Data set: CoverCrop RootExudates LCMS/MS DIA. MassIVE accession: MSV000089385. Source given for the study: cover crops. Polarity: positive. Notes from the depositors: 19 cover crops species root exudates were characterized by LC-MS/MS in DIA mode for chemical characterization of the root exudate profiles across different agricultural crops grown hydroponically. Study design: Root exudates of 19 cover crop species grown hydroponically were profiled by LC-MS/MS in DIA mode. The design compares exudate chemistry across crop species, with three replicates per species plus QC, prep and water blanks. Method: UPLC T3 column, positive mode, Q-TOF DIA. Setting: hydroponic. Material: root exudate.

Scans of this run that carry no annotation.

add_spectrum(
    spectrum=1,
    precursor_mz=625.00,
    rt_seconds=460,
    ms2=[(149.0236, 65), (201.0473, 34), (207.0656, 100), (229.0513, 80), (265.1071, 64), (279.0939, 35), (341.1728, 30), (397.1841, 67), (413.1237, 81), (425.1773, 28), (453.1869, 24), (569.1892, 25), (609.1578, 56), (611.1737, 46)]
)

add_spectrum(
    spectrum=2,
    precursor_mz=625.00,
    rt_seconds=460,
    ms2=[(149.0239, 64), (201.0474, 35), (207.0657, 100), (229.0519, 81), (265.1076, 63), (268.2069, 26), (279.0943, 33), (355.0816, 22), (397.1844, 73), (413.1234, 84), (425.1782, 36), (569.1892, 22), (609.1586, 60), (611.1740, 42)]
)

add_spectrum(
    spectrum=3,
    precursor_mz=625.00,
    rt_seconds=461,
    ms2=[(149.0239, 70), (201.0472, 34), (207.0655, 100), (229.0522, 86), (265.1073, 64), (268.2058, 27), (279.0935, 37), (397.1843, 89), (399.1989, 37), (413.1240, 88), (425.1790, 42), (569.1966, 29), (609.1578, 63), (611.1746, 42)]
)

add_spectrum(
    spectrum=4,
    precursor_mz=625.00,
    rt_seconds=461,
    ms2=[(149.0240, 72), (201.0467, 34), (207.0658, 100), (229.0527, 81), (265.1076, 62), (279.0940, 38), (329.1368, 42), (397.1840, 89), (399.1988, 71), (413.1239, 82), (425.1799, 35), (429.1310, 34), (569.1971, 42), (609.1580, 53)]
)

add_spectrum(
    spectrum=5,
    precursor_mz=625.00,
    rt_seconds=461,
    ms2=[(105.0337, 28), (149.0238, 40), (207.0659, 56), (229.0529, 44), (265.1083, 35), (279.0949, 20), (329.1367, 100), (397.1843, 49), (399.1996, 78), (413.1232, 44), (429.1322, 21), (567.3145, 24), (569.1996, 36), (609.1582, 27)]
)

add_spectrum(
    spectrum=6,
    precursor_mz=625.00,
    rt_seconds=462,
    ms2=[(105.0341, 24), (149.0240, 13), (207.0657, 18), (229.0528, 12), (265.1076, 10), (329.1370, 100), (330.1405, 19), (397.1849, 13), (399.1999, 42), (400.2038, 9), (413.1242, 14), (567.3134, 8), (569.2001, 13), (609.1601, 9)]
)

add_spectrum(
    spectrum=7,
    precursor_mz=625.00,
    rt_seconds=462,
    ms2=[(77.0392, 7), (105.0340, 28), (141.0708, 7), (149.0238, 7), (169.1019, 6), (207.0659, 10), (229.0520, 6), (265.1075, 6), (329.1371, 100), (330.1399, 22), (397.1845, 6), (399.1997, 32), (400.2034, 6), (413.1245, 8)]
)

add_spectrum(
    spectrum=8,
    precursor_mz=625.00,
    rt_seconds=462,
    ms2=[(77.0390, 8), (105.0340, 35), (115.0549, 6), (128.0628, 7), (141.0702, 8), (149.0238, 6), (154.0778, 8), (169.1015, 7), (173.0578, 6), (207.0656, 9), (329.1366, 100), (330.1414, 22), (398.2416, 14), (399.1999, 27)]
)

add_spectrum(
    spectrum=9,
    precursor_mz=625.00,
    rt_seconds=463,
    ms2=[(77.0392, 7), (105.0341, 26), (128.0628, 6), (141.0705, 7), (153.0697, 5), (154.0778, 6), (169.1018, 6), (207.0660, 6), (323.1474, 6), (329.1371, 100), (330.1407, 16), (376.2604, 8), (398.2421, 24), (399.2002, 16)]
)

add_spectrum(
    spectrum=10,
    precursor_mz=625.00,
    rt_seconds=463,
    ms2=[(77.0390, 6), (105.0340, 24), (128.0628, 6), (141.0701, 7), (154.0775, 6), (169.1016, 6), (207.0657, 6), (323.1469, 9), (329.1368, 100), (330.1401, 16), (376.2600, 14), (398.2416, 41), (399.2001, 14), (399.2452, 8)]
)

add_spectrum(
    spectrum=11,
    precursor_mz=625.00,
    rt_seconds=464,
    ms2=[(77.0390, 6), (105.0340, 23), (128.0632, 6), (141.0703, 7), (154.0779, 6), (207.0661, 7), (323.1470, 14), (329.1369, 100), (330.1411, 19), (376.2600, 22), (398.2420, 62), (399.1998, 19), (399.2204, 6), (399.2457, 12)]
)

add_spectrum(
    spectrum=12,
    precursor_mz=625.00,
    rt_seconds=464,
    ms2=[(77.0390, 8), (105.0339, 28), (141.0702, 9), (154.0773, 8), (207.0658, 12), (323.1468, 22), (329.1370, 76), (330.1395, 19), (376.2596, 36), (377.2626, 8), (398.2415, 100), (399.1999, 52), (399.2455, 20), (400.2032, 9)]
)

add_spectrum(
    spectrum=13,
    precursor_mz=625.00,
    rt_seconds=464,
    ms2=[(105.0341, 24), (141.0703, 9), (149.0239, 7), (207.0660, 13), (265.1076, 9), (323.1470, 24), (329.1371, 72), (330.1399, 16), (376.2602, 36), (377.2635, 8), (398.2420, 100), (399.2003, 92), (399.2472, 17), (400.2032, 19)]
)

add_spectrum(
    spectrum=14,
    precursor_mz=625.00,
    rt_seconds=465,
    ms2=[(105.0341, 14), (141.0705, 5), (149.0238, 6), (207.0657, 11), (265.1079, 8), (323.1475, 15), (329.1371, 45), (330.1404, 8), (343.1372, 6), (376.2602, 20), (398.2418, 57), (399.2003, 100), (399.2481, 8), (400.2032, 22)]
)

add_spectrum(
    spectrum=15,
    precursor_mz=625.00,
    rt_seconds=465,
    ms2=[(105.0340, 7), (139.0029, 4), (149.0241, 4), (207.0658, 9), (265.1079, 6), (323.1467, 7), (329.1365, 21), (343.1371, 5), (376.2598, 9), (398.2416, 23), (399.1995, 100), (399.2469, 9), (400.2012, 17), (569.1991, 6)]
)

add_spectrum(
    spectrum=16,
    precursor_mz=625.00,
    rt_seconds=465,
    ms2=[(149.0239, 6), (207.0660, 11), (265.1075, 7), (323.1473, 4), (327.1420, 5), (329.1367, 14), (343.1372, 6), (376.2596, 5), (398.2421, 13), (399.2001, 100), (399.4017, 4), (400.2032, 23), (569.2002, 10), (617.1855, 5)]
)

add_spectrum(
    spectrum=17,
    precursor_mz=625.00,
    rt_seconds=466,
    ms2=[(149.0242, 7), (207.0657, 13), (219.1751, 5), (265.1074, 9), (313.1421, 5), (327.1417, 10), (329.1370, 8), (343.1371, 5), (398.2415, 6), (399.1998, 100), (400.2031, 21), (569.1994, 14), (611.3400, 5), (617.1848, 6)]
)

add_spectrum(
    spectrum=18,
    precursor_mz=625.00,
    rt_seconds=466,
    ms2=[(149.0239, 9), (207.0661, 17), (219.1747, 8), (265.1078, 12), (302.3060, 11), (313.1412, 8), (327.1420, 19), (329.1376, 5), (399.1993, 100), (400.2029, 19), (569.1996, 18), (570.2033, 5), (611.3392, 5), (617.1851, 10)]
)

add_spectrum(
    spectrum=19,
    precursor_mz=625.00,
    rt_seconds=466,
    ms2=[(149.0238, 12), (207.0658, 23), (219.1749, 8), (265.1077, 17), (279.0946, 8), (302.3061, 20), (309.2906, 10), (313.1417, 14), (327.1420, 32), (399.1993, 100), (400.2030, 18), (569.2000, 24), (570.2033, 7), (617.1851, 14)]
)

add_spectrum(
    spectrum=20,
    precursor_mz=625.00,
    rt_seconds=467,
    ms2=[(149.0239, 18), (207.0660, 30), (265.1080, 24), (302.3058, 22), (309.2909, 43), (313.1420, 21), (327.1417, 43), (329.1378, 10), (333.2045, 12), (399.1998, 100), (400.2030, 19), (453.1157, 10), (569.2000, 27), (617.1854, 21)]
)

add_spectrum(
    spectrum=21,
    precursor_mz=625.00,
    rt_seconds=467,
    ms2=[(149.0238, 25), (207.0658, 41), (265.1080, 36), (309.2907, 100), (310.2939, 21), (313.1419, 26), (323.1473, 19), (327.1418, 48), (329.1374, 34), (333.2043, 25), (399.1991, 93), (453.1165, 19), (569.1990, 30), (617.1844, 30)]
)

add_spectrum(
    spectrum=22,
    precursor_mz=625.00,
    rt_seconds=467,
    ms2=[(149.0238, 29), (207.0661, 46), (215.0920, 19), (265.1077, 41), (309.2908, 100), (310.2939, 19), (323.1473, 31), (327.1413, 41), (329.1365, 69), (333.2039, 27), (399.1992, 74), (453.1163, 27), (569.1979, 25), (617.1853, 28)]
)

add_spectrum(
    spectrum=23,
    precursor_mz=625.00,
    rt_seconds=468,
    ms2=[(149.0239, 32), (207.0663, 46), (215.0922, 20), (265.1081, 42), (309.2908, 62), (323.1478, 31), (327.1420, 43), (329.1371, 100), (399.1996, 76), (453.1158, 34), (569.1973, 21), (601.1321, 26), (609.1587, 23), (617.1860, 23)]
)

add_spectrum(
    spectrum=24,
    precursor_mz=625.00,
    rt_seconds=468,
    ms2=[(105.0341, 19), (149.0239, 29), (155.0861, 20), (207.0658, 35), (265.1078, 35), (309.2904, 24), (323.1469, 23), (327.1422, 41), (329.1368, 100), (399.1995, 73), (413.1234, 23), (453.1160, 33), (601.1326, 38), (609.1586, 25)]
)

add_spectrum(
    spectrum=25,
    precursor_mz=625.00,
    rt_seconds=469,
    ms2=[(105.0342, 20), (149.0240, 32), (155.0859, 19), (207.0660, 36), (215.0919, 22), (265.1076, 37), (327.1421, 44), (329.1369, 100), (399.1998, 82), (413.1236, 31), (453.1162, 40), (569.1938, 22), (601.1324, 60), (609.1592, 29)]
)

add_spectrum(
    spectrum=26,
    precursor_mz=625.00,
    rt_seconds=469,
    ms2=[(149.0239, 45), (207.0659, 47), (215.0922, 30), (265.1079, 46), (327.1422, 38), (329.1365, 83), (355.0817, 28), (399.1994, 79), (413.1236, 48), (453.1156, 55), (569.1924, 25), (601.1319, 100), (602.1355, 31), (609.1586, 32)]
)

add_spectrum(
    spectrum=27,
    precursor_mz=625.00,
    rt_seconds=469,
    ms2=[(149.0239, 37), (207.0660, 40), (215.0922, 26), (265.1077, 36), (297.0400, 18), (327.1422, 18), (329.1369, 41), (355.0820, 25), (399.1996, 38), (413.1237, 44), (453.1161, 46), (601.1322, 100), (602.1361, 31), (609.1584, 21)]
)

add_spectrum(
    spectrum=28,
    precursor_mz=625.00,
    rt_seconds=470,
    ms2=[(149.0235, 35), (207.0656, 39), (215.0920, 26), (265.1077, 35), (289.1152, 17), (297.0399, 18), (329.1368, 20), (355.0816, 24), (399.1995, 19), (413.1233, 44), (453.1157, 43), (601.1317, 100), (602.1355, 31), (609.1581, 17)]
)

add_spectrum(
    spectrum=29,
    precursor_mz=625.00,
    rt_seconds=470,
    ms2=[(149.0238, 37), (207.0658, 44), (215.0920, 32), (229.0478, 15), (265.1078, 42), (289.1151, 20), (297.0400, 17), (355.0816, 24), (413.1238, 45), (453.1155, 46), (569.1911, 14), (601.1319, 100), (602.1360, 31), (609.1583, 20)]
)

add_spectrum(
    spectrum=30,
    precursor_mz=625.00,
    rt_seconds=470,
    ms2=[(149.0236, 50), (207.0656, 60), (215.0917, 49), (265.1078, 64), (289.1155, 31), (297.0399, 19), (355.0817, 26), (413.1239, 51), (453.1158, 57), (569.1927, 21), (573.1743, 18), (601.1318, 100), (602.1349, 30), (609.1583, 38)]
)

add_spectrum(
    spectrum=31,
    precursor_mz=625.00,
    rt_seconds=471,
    ms2=[(149.0240, 70), (207.0660, 91), (215.0924, 79), (265.1079, 100), (289.1158, 45), (295.1324, 25), (355.0822, 31), (413.1244, 56), (453.1161, 71), (569.1896, 40), (573.1748, 33), (601.1326, 94), (602.1365, 29), (609.1595, 79)]
)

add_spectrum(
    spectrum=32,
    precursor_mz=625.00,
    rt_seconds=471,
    ms2=[(149.0239, 59), (207.0658, 75), (215.0920, 64), (265.1076, 88), (289.1154, 39), (295.1319, 22), (329.1363, 39), (413.1241, 40), (453.1160, 53), (569.1922, 43), (573.1733, 35), (601.1323, 44), (609.1586, 100), (610.1620, 30)]
)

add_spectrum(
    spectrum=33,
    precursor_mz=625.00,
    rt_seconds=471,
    ms2=[(149.0237, 44), (207.0661, 62), (215.0918, 46), (265.1078, 63), (289.1152, 29), (329.1367, 69), (399.1999, 22), (413.1245, 28), (435.1057, 16), (453.1166, 32), (569.1930, 37), (573.1738, 28), (609.1587, 100), (610.1623, 30)]
)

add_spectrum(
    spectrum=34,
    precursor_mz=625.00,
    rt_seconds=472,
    ms2=[(149.0235, 37), (155.0858, 22), (207.0657, 51), (215.0921, 35), (265.1076, 48), (289.1150, 19), (329.1365, 92), (399.1990, 34), (413.1233, 22), (453.1159, 23), (569.1949, 35), (573.1736, 20), (609.1584, 100), (610.1611, 29)]
)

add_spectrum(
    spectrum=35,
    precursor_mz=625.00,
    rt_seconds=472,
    ms2=[(149.0238, 32), (155.0860, 24), (207.0658, 48), (215.0920, 27), (229.0480, 18), (265.1077, 38), (329.1368, 100), (330.1404, 18), (399.1995, 54), (413.1242, 21), (453.1159, 18), (569.1955, 32), (609.1582, 100), (610.1621, 29)]
)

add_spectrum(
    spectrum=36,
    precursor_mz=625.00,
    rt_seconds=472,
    ms2=[(149.0239, 26), (155.0856, 19), (207.0661, 44), (215.0922, 22), (229.0481, 19), (265.1079, 32), (323.1476, 17), (329.1365, 85), (399.1993, 87), (400.2032, 18), (413.1239, 21), (569.1951, 34), (609.1580, 100), (610.1617, 31)]
)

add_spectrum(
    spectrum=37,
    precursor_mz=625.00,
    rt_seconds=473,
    ms2=[(149.0243, 23), (207.0659, 38), (215.0919, 17), (229.0478, 18), (265.1078, 23), (323.1471, 19), (329.1366, 49), (399.1996, 100), (400.2032, 18), (409.1843, 37), (413.1237, 20), (569.1968, 31), (609.1584, 95), (610.1617, 29)]
)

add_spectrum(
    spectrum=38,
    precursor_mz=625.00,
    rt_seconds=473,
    ms2=[(149.0243, 21), (207.0658, 36), (229.0486, 19), (265.1078, 20), (323.1473, 18), (329.1370, 23), (399.1999, 94), (400.2026, 17), (409.1838, 89), (410.1872, 18), (413.1249, 21), (569.1989, 33), (609.1586, 100), (610.1618, 30)]
)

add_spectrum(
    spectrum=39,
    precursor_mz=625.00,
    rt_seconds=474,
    ms2=[(149.0241, 13), (203.1068, 10), (207.0660, 23), (229.0476, 12), (265.1078, 11), (399.1993, 39), (401.1752, 10), (409.1836, 100), (410.1873, 20), (413.1239, 12), (563.3766, 10), (569.1985, 21), (609.1583, 63), (610.1622, 19)]
)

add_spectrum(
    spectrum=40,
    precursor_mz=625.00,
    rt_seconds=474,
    ms2=[(149.0241, 9), (203.1067, 10), (207.0655, 16), (229.0473, 9), (265.1077, 8), (399.1991, 16), (401.1733, 9), (409.1834, 100), (410.1869, 22), (413.1232, 9), (563.3760, 9), (569.1981, 16), (609.1577, 46), (610.1613, 14)]
)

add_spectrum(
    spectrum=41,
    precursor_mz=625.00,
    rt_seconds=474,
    ms2=[(149.0239, 9), (203.1070, 10), (207.0660, 14), (229.0478, 8), (265.1076, 7), (399.1996, 7), (401.1734, 8), (409.1840, 100), (410.1874, 23), (413.1238, 8), (563.3771, 9), (569.2001, 16), (609.1583, 38), (610.1625, 11)]
)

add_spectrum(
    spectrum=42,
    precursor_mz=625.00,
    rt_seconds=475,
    ms2=[(149.0237, 9), (203.1071, 10), (207.0660, 15), (229.0477, 8), (263.1284, 6), (265.1079, 8), (401.1738, 6), (409.1840, 100), (410.1873, 21), (413.1235, 8), (563.3767, 11), (569.1999, 19), (609.1585, 38), (610.1625, 11)]
)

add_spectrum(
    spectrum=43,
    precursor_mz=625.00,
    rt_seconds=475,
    ms2=[(149.0243, 13), (203.1071, 9), (207.0661, 20), (229.0479, 11), (265.1083, 10), (406.2574, 9), (409.1840, 100), (410.1874, 20), (413.1239, 10), (563.3776, 18), (569.2001, 27), (570.2031, 7), (609.1588, 48), (610.1628, 14)]
)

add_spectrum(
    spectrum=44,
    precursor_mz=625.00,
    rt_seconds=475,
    ms2=[(149.0238, 18), (203.1070, 10), (207.0658, 26), (229.0480, 15), (265.1080, 13), (406.2564, 11), (409.1835, 100), (410.1872, 20), (413.1241, 12), (563.3763, 29), (569.1997, 38), (570.2025, 11), (609.1579, 63), (610.1620, 19)]
)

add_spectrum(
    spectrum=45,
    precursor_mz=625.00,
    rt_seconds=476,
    ms2=[(149.0239, 15), (203.1071, 10), (207.0657, 23), (229.0480, 13), (242.1544, 10), (265.1081, 11), (409.1841, 100), (410.1874, 20), (413.1233, 10), (563.3771, 33), (564.3801, 9), (569.2000, 28), (609.1588, 54), (610.1619, 16)]
)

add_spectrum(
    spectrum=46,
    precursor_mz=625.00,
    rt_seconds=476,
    ms2=[(149.0238, 8), (203.1072, 10), (207.0658, 14), (229.0479, 7), (242.1548, 11), (263.1285, 6), (265.1082, 7), (409.1841, 100), (410.1873, 22), (563.3772, 24), (564.3794, 7), (569.1998, 15), (609.1583, 29), (610.1617, 8)]
)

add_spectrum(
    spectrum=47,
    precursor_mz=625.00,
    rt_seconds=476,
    ms2=[(149.0239, 5), (175.1129, 6), (203.1074, 12), (207.0659, 9), (242.1552, 11), (263.1287, 7), (265.1080, 4), (409.1845, 100), (410.1875, 23), (563.3775, 20), (564.3807, 6), (569.2002, 8), (609.1590, 15), (610.1616, 4)]
)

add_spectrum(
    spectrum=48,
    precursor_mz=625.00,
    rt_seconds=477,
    ms2=[(149.0237, 4), (175.1126, 6), (203.1073, 12), (207.0656, 7), (210.0871, 4), (242.1546, 9), (263.1288, 7), (409.1834, 100), (410.1873, 20), (411.1915, 4), (563.3769, 18), (564.3799, 5), (569.2002, 7), (609.1587, 8)]
)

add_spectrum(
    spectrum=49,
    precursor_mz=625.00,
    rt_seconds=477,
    ms2=[(149.0236, 7), (175.1123, 6), (203.1072, 13), (207.0656, 9), (242.1542, 8), (263.1284, 7), (409.1840, 100), (410.1867, 23), (411.1951, 9), (563.3763, 23), (564.3799, 7), (569.1995, 8), (601.1316, 8), (609.1578, 6)]
)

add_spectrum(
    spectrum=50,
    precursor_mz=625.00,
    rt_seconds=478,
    ms2=[(149.0236, 15), (203.1069, 11), (207.0660, 19), (229.0479, 11), (409.1841, 100), (410.1874, 21), (411.1986, 34), (413.1241, 9), (489.3040, 7), (563.3773, 30), (564.3804, 9), (569.2003, 9), (601.1321, 30), (602.1356, 9)]
)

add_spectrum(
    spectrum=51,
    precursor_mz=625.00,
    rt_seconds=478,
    ms2=[(149.0239, 26), (207.0661, 31), (229.0479, 20), (401.1736, 9), (409.1842, 60), (410.1877, 12), (411.1994, 100), (412.2030, 21), (413.1237, 14), (563.3772, 34), (564.3796, 9), (569.2001, 8), (601.1323, 66), (602.1360, 21)]
)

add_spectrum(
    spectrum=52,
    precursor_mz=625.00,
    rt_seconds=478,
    ms2=[(149.0235, 30), (177.1274, 9), (205.1227, 14), (207.0657, 36), (229.0475, 23), (265.1439, 11), (355.0815, 9), (409.1836, 22), (411.1990, 100), (412.2035, 23), (413.1237, 13), (563.3763, 27), (601.1313, 86), (602.1348, 27)]
)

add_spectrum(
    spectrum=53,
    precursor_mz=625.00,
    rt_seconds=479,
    ms2=[(149.0237, 19), (177.1277, 7), (205.1228, 10), (207.0656, 21), (229.0477, 14), (265.1436, 8), (355.0811, 6), (409.1835, 5), (411.1989, 100), (412.2010, 18), (413.1241, 7), (563.3766, 12), (601.1315, 54), (602.1349, 18)]
)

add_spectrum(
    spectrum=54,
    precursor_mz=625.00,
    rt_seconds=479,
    ms2=[(149.0237, 16), (177.1277, 6), (205.1228, 9), (207.0658, 19), (229.0477, 12), (265.1442, 7), (355.0817, 5), (411.1992, 100), (412.2031, 21), (413.1235, 7), (561.1398, 4), (563.3771, 8), (601.1321, 41), (602.1358, 12)]
)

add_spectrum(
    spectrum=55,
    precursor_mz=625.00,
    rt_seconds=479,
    ms2=[(149.0238, 15), (177.1279, 5), (205.1229, 7), (207.0659, 18), (229.0479, 11), (265.1440, 6), (355.0819, 4), (411.1994, 100), (412.2031, 20), (413.1246, 6), (561.1400, 4), (563.3775, 6), (601.1327, 46), (602.1359, 15)]
)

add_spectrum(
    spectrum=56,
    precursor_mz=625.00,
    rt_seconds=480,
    ms2=[(149.0237, 16), (177.1276, 5), (205.1230, 7), (207.0658, 20), (229.0477, 12), (265.1440, 5), (355.0816, 4), (409.1841, 5), (411.1994, 100), (412.2022, 20), (413.1232, 7), (563.3774, 7), (601.1323, 57), (602.1363, 17)]
)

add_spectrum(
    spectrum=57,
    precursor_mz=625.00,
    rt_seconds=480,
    ms2=[(149.0238, 17), (205.1228, 6), (207.0658, 22), (229.0478, 12), (265.1441, 5), (355.0816, 4), (409.1842, 10), (411.1990, 100), (412.2029, 22), (413.1235, 8), (437.1943, 5), (563.3777, 7), (601.1324, 53), (602.1357, 18)]
)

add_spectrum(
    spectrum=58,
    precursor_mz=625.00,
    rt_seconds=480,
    ms2=[(149.0240, 16), (177.1276, 5), (205.1232, 6), (207.0658, 21), (229.0479, 12), (265.1442, 5), (409.1840, 20), (411.1999, 100), (412.2028, 19), (413.1248, 7), (437.1942, 9), (563.3777, 8), (601.1322, 53), (602.1360, 17)]
)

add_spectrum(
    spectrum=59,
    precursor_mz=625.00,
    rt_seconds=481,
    ms2=[(149.0240, 12), (177.1277, 6), (205.1227, 7), (207.0660, 17), (229.0482, 9), (265.1437, 6), (409.1837, 26), (411.2000, 100), (412.2039, 20), (413.1246, 6), (437.1939, 9), (563.3773, 7), (601.1320, 39), (602.1357, 12)]
)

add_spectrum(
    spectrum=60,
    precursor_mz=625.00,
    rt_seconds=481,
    ms2=[(149.0237, 7), (177.1277, 6), (205.1230, 7), (207.0660, 9), (229.0479, 4), (265.1438, 6), (409.1840, 21), (410.1873, 4), (411.1995, 100), (412.2027, 19), (437.1941, 5), (563.3771, 5), (601.1321, 18), (602.1359, 6)]
)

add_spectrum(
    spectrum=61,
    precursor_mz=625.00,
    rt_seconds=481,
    ms2=[(149.0240, 4), (177.1278, 6), (205.1230, 8), (207.0660, 5), (265.1440, 6), (399.1995, 4), (409.1840, 14), (410.1872, 3), (411.1997, 100), (412.2034, 20), (413.2069, 3), (435.1061, 3), (563.3776, 4), (601.1322, 7)]
)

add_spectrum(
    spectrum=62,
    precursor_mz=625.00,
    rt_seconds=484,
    ms2=[(177.1277, 4), (205.1230, 5), (265.1442, 4), (268.2643, 13), (269.2677, 2), (284.2955, 2), (399.1995, 3), (411.1993, 100), (412.2038, 19), (413.2047, 3)]
)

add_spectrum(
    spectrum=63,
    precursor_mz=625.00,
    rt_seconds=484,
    ms2=[(177.1275, 8), (205.1231, 11), (206.0462, 5), (207.0658, 4), (265.1443, 7), (268.2643, 85), (269.2676, 16), (399.1993, 8), (411.2001, 100), (411.4048, 4), (412.2031, 24), (413.2046, 4), (451.3207, 11), (473.3022, 13)]
)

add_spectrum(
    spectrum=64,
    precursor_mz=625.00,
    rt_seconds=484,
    ms2=[(177.1276, 10), (205.1228, 11), (206.0463, 7), (265.1439, 7), (268.2641, 85), (269.2668, 16), (399.1993, 5), (411.1994, 100), (412.2017, 19), (413.2065, 4), (451.3205, 16), (452.3233, 4), (473.3021, 19), (474.3050, 4)]
)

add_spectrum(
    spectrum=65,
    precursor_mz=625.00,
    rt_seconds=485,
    ms2=[(159.1175, 2), (177.1280, 10), (205.1231, 11), (206.0467, 6), (265.1442, 7), (268.2649, 100), (269.2679, 16), (411.1998, 99), (412.2044, 21), (451.3210, 14), (452.3238, 3), (473.3024, 15), (474.3057, 4), (489.2726, 2)]
)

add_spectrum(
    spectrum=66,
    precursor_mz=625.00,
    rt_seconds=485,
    ms2=[(177.1279, 9), (205.1230, 10), (206.0464, 3), (237.1498, 2), (265.1443, 6), (268.2644, 81), (269.2676, 14), (411.2000, 100), (412.2032, 20), (413.2059, 4), (451.3206, 8), (473.3023, 9), (474.3051, 2)]
)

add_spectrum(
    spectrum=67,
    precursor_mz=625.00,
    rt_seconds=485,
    ms2=[(177.1277, 7), (205.1229, 8), (265.1440, 5), (268.2643, 30), (269.2675, 6), (411.1994, 100), (412.2024, 19), (413.2027, 2), (451.3201, 4), (473.3021, 4)]
)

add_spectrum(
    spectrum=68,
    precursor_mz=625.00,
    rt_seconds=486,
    ms2=[(177.1277, 5), (205.1231, 6), (265.1441, 4), (268.2642, 15), (269.2673, 3), (411.1993, 100), (412.2035, 21), (413.2073, 3), (473.3020, 2)]
)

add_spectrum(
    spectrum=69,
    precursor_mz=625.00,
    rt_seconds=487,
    ms2=[(149.0237, 3), (177.1275, 5), (191.1072, 3), (205.1225, 7), (207.0656, 5), (265.1068, 4), (265.1445, 5), (268.2641, 6), (409.1841, 9), (411.1996, 100), (411.4044, 4), (412.2023, 23), (413.2044, 4), (573.1725, 3)]
)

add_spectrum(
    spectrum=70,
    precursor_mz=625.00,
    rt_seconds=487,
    ms2=[(149.0237, 6), (191.1065, 5), (201.0469, 4), (205.1228, 4), (207.0660, 9), (265.1084, 12), (265.1450, 4), (279.0941, 4), (409.1840, 14), (411.1996, 100), (411.4050, 4), (412.2031, 20), (413.2054, 4), (573.1744, 4)]
)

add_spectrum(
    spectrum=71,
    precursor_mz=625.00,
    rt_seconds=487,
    ms2=[(149.0238, 11), (191.1069, 6), (201.0469, 7), (207.0659, 18), (265.1081, 30), (279.0941, 7), (409.1835, 23), (410.1858, 5), (411.1992, 100), (412.2025, 20), (413.1237, 5), (471.1697, 6), (561.3603, 5), (573.1746, 6)]
)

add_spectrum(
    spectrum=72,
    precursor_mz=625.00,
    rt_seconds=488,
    ms2=[(149.0238, 17), (201.0467, 9), (207.0656, 30), (265.1075, 64), (266.1109, 9), (279.0943, 10), (401.1726, 11), (409.1841, 35), (410.1868, 7), (411.1991, 100), (412.2031, 21), (413.1233, 8), (471.1679, 9), (561.3596, 7)]
)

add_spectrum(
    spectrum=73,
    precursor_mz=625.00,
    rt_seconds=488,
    ms2=[(149.0236, 15), (201.0471, 9), (205.1228, 7), (207.0657, 25), (265.1078, 57), (266.1116, 9), (279.0940, 9), (401.1726, 19), (409.1838, 27), (411.1992, 100), (412.2023, 20), (413.1238, 7), (471.1658, 8), (561.3610, 6)]
)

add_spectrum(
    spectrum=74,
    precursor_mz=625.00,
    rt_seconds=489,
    ms2=[(149.0235, 6), (177.1276, 7), (201.0467, 4), (205.1227, 8), (207.0661, 11), (265.1076, 22), (265.1451, 5), (279.0938, 4), (401.1732, 15), (402.1764, 4), (409.1844, 13), (411.1998, 100), (411.4049, 4), (412.2030, 21)]
)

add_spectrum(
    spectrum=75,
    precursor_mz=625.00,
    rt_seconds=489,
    ms2=[(149.0240, 5), (177.1273, 6), (201.0472, 3), (205.1229, 8), (207.0656, 9), (265.1081, 16), (265.1446, 5), (279.0935, 3), (401.1727, 10), (409.1841, 11), (411.1997, 100), (411.4046, 4), (412.2028, 22), (413.2051, 4)]
)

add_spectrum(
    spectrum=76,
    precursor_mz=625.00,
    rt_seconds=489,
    ms2=[(149.0241, 5), (177.1272, 6), (191.1067, 4), (205.1224, 7), (207.0659, 9), (265.1080, 15), (265.1448, 4), (401.1726, 6), (409.1835, 10), (411.1996, 100), (411.4046, 4), (412.2026, 23), (413.2050, 4), (420.2718, 6)]
)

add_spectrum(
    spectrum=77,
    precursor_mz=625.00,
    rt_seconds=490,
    ms2=[(149.0240, 5), (177.1273, 4), (191.1070, 4), (201.0473, 4), (205.1226, 5), (207.0656, 9), (265.1078, 15), (265.1454, 4), (279.0939, 4), (409.1840, 10), (411.1996, 100), (411.4048, 4), (412.2030, 21), (420.2725, 10)]
)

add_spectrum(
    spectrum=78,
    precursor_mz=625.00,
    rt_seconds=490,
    ms2=[(149.0239, 5), (163.1124, 4), (191.1071, 5), (201.0477, 4), (207.0659, 9), (210.1496, 4), (265.1078, 15), (279.0943, 4), (409.1837, 9), (411.1996, 100), (411.4048, 4), (412.2029, 21), (413.2045, 3), (420.2722, 12)]
)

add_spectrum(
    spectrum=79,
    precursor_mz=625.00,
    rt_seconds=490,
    ms2=[(149.0240, 6), (163.1120, 5), (191.1070, 6), (201.0471, 5), (207.0661, 9), (265.1082, 15), (279.0946, 5), (409.1840, 8), (411.1995, 100), (411.4048, 4), (412.2028, 20), (413.2053, 4), (420.2727, 10), (423.2004, 4)]
)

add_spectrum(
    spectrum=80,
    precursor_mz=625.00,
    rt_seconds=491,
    ms2=[(149.0240, 6), (163.1119, 5), (191.1069, 6), (201.0472, 6), (207.0658, 11), (265.1080, 17), (279.0945, 6), (401.1730, 6), (406.2570, 4), (409.1839, 9), (411.1993, 100), (412.2030, 20), (420.2721, 8), (423.1996, 5)]
)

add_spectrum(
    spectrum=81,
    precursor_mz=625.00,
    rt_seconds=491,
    ms2=[(149.0244, 8), (163.1121, 6), (191.1069, 5), (201.0474, 6), (207.0659, 13), (265.1079, 21), (279.0952, 7), (401.1731, 20), (402.1767, 5), (409.1844, 11), (411.1996, 100), (412.2029, 19), (420.2727, 10), (423.1996, 7)]
)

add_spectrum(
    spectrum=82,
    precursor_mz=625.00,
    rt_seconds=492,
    ms2=[(149.0241, 10), (163.1122, 6), (191.1077, 6), (201.0472, 8), (207.0663, 16), (265.1081, 24), (279.0945, 9), (401.1727, 49), (402.1768, 12), (409.1842, 15), (411.1994, 100), (412.2029, 21), (420.2728, 14), (423.2000, 10)]
)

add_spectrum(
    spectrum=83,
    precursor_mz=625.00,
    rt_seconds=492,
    ms2=[(91.0544, 8), (149.0236, 9), (201.0467, 9), (207.0658, 15), (265.1079, 23), (279.0946, 9), (304.3006, 9), (401.1726, 77), (402.1763, 19), (409.1841, 14), (411.1992, 100), (412.2023, 20), (420.2725, 14), (423.2001, 10)]
)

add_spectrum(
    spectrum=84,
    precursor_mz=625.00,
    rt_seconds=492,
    ms2=[(91.0546, 13), (149.0236, 8), (201.0478, 8), (207.0659, 13), (212.2380, 10), (265.1081, 16), (304.3008, 19), (401.1729, 92), (402.1768, 23), (409.1842, 11), (411.1997, 100), (412.2031, 20), (420.2734, 11), (423.1996, 9)]
)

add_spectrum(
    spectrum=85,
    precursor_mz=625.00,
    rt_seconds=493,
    ms2=[(91.0549, 16), (149.0241, 7), (163.1118, 7), (201.0472, 8), (207.0658, 11), (212.2376, 13), (265.1084, 12), (279.0941, 9), (304.3005, 24), (401.1727, 86), (402.1767, 22), (409.1840, 9), (411.1994, 100), (412.2028, 20)]
)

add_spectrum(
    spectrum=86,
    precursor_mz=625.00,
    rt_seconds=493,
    ms2=[(91.0545, 12), (149.0243, 7), (163.1123, 7), (201.0476, 7), (207.0661, 11), (212.2378, 10), (265.1077, 10), (279.0939, 8), (304.3007, 21), (401.1728, 62), (402.1763, 15), (409.1841, 7), (411.1994, 100), (412.2028, 21)]
)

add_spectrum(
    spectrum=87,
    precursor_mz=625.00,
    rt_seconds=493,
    ms2=[(91.0548, 9), (163.1122, 6), (201.0474, 6), (207.0660, 9), (212.2380, 6), (265.1079, 8), (279.0945, 7), (304.3010, 12), (339.1786, 6), (401.1731, 40), (402.1770, 10), (409.1849, 6), (411.1996, 100), (412.2030, 20)]
)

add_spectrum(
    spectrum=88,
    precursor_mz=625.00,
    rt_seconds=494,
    ms2=[(91.0548, 5), (163.1117, 7), (191.1070, 5), (201.0472, 6), (207.0657, 8), (265.1079, 7), (279.0939, 6), (304.3011, 5), (339.1793, 11), (401.1729, 32), (402.1769, 7), (409.1836, 5), (411.1996, 100), (412.2028, 21)]
)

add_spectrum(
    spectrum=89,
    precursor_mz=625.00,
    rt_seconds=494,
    ms2=[(149.0240, 5), (163.1120, 7), (191.1068, 6), (201.0467, 6), (207.0657, 8), (265.1072, 7), (279.0939, 6), (339.1787, 20), (401.1726, 32), (402.1764, 8), (409.1838, 5), (411.1996, 100), (412.2029, 21), (609.1591, 5)]
)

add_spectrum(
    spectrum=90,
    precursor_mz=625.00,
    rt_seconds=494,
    ms2=[(149.0235, 5), (163.1122, 6), (191.1071, 5), (201.0473, 6), (207.0659, 7), (265.1079, 7), (279.0939, 6), (339.1790, 29), (340.1823, 5), (401.1729, 31), (402.1764, 7), (411.1996, 100), (412.2031, 19), (471.1671, 5)]
)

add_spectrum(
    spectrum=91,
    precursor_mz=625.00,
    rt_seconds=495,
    ms2=[(149.0242, 7), (163.1116, 6), (201.0474, 7), (207.0662, 10), (265.1082, 8), (279.0944, 8), (339.1792, 37), (340.1825, 6), (401.1735, 26), (402.1769, 6), (411.1996, 100), (412.2036, 20), (413.1243, 6), (471.1682, 8)]
)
